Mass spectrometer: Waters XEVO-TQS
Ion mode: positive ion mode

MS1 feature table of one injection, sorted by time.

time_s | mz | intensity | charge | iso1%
785 | 535.437 | 1.3e7 | - | -
786 | 487.941 | 1.5e7 | - | -
787 | 139.497 | 2.0e7 | - | -
787 | 181.175 | 1.3e7 | - | -
790 | 488.005 | 1.4e7 | - | -
790 | 349.223 | 1.3e7 | - | -
793 | 687.203 | 1.5e7 | - | -
793 | 761.067 | 1.3e7 | - | -
794 | 326.626 | 1.3e7 | - | -
795 | 267.986 | 1.4e7 | - | -
795 | 612.761 | 1.3e7 | - | -
796 | 326.049 | 1.6e7 | - | -
796 | 180.855 | 1.4e7 | - | -
797 | 760.875 | 1.5e7 | - | -
798 | 761.003 | 1.4e7 | - | -
799 | 180.919 | 1.8e7 | - | -
800 | 326.113 | 1.4e7 | - | -
800 | 761.131 | 1.4e7 | - | -
802 | 488.069 | 1.3e7 | - | -
803 | 402.483 | 1.5e7 | - | -
803 | 267.922 | 1.3e7 | - | -
804 | 401.971 | 1.4e7 | - | -
805 | 834.674 | 1.3e7 | - | -
806 | 402.035 | 1.7e7 | - | -
810 | 181.047 | 1.7e7 | - | -
810 | 536.461 | 1.3e7 | - | -
811 | 612.505 | 1.4e7 | - | -
812 | 180.983 | 1.6e7 | - | -
813 | 180.791 | 1.4e7 | - | -
813 | 180.727 | 1.3e7 | - | -
817 | 488.389 | 1.3e7 | - | -
818 | 140.329 | 1.9e7 | - | -
818 | 542.606 | 1.5e7 | - | -
818 | 542.670 | 1.4e7 | - | -
818 | 761.195 | 1.2e7 | - | -
819 | 268.498 | 1.3e7 | - | -
822 | 570.835 | 1.3e7 | - | -
823 | 181.175 | 1.5e7 | - | -
825 | 239.754 | 1.7e7 | - | -
825 | 305.692 | 1.3e7 | - | -
825 | 267.986 | 1.3e7 | - | -
825 | 362.794 | 1.3e7 | - | -
827 | 349.031 | 1.2e7 | - | -
829 | 488.005 | 1.4e7 | - | -
829 | 488.069 | 1.3e7 | - | -
830 | 570.771 | 1.3e7 | - | -
830 | 834.546 | 1.3e7 | - | -
832 | 542.670 | 1.2e7 | - | -
832 | 240.586 | 1.2e7 | - | -
833 | 402.548 | 1.3e7 | - | -
833 | 326.049 | 1.3e7 | - | -
835 | 401.971 | 1.6e7 | - | -
837 | 325.985 | 1.4e7 | - | -
838 | 612.441 | 1.4e7 | - | -
838 | 761.067 | 1.4e7 | - | -
839 | 834.610 | 1.4e7 | - | -
842 | 181.111 | 1.6e7 | - | -
845 | 536.397 | 1.4e7 | - | -
845 | 488.005 | 1.3e7 | - | -
846 | 268.434 | 1.4e7 | - | -
846 | 834.930 | 1.3e7 | - | -
849 | 760.875 | 1.5e7 | - | -
849 | 687.139 | 1.4e7 | - | -
850 | 761.003 | 1.4e7 | - | -
850 | 267.858 | 1.3e7 | - | -
851 | 570.771 | 1.5e7 | - | -
852 | 761.131 | 1.3e7 | - | -
853 | 760.939 | 1.6e7 | - | -
853 | 612.505 | 1.3e7 | - | -
854 | 181.111 | 1.4e7 | - | -
854 | 488.005 | 1.4e7 | - | -
854 | 834.674 | 1.3e7 | - | -
855 | 180.855 | 1.3e7 | - | -
857 | 834.738 | 1.2e7 | - | -
859 | 325.985 | 1.4e7 | - | -
860 | 180.919 | 1.3e7 | - | -
861 | 362.794 | 1.2e7 | - | -
863 | 326.049 | 1.3e7 | - | -
863 | 349.031 | 1.3e7 | - | -
865 | 268.242 | 1.6e7 | - | -
865 | 761.131 | 1.3e7 | - | -
865 | 687.139 | 1.3e7 | - | -
871 | 570.003 | 1.5e7 | - | -
871 | 402.548 | 1.3e7 | - | -
872 | 180.791 | 1.3e7 | - | -
872 | 834.674 | 1.3e7 | - | -
874 | 516.746 | 1.6e7 | - | -
874 | 268.498 | 1.4e7 | - | -
874 | 305.692 | 1.3e7 | - | -
874 | 488.325 | 1.2e7 | - | -
876 | 326.177 | 1.6e7 | - | -
876 | 239.754 | 1.5e7 | - | -
876 | 326.561 | 1.4e7 | - | -
881 | 362.794 | 1.4e7 | - | -
884 | 349.287 | 1.3e7 | - | -
886 | 488.069 | 1.2e7 | - | -
888 | 761.131 | 1.3e7 | - | -
890 | 834.930 | 1.2e7 | - | -
892 | 349.351 | 1.2e7 | - | -
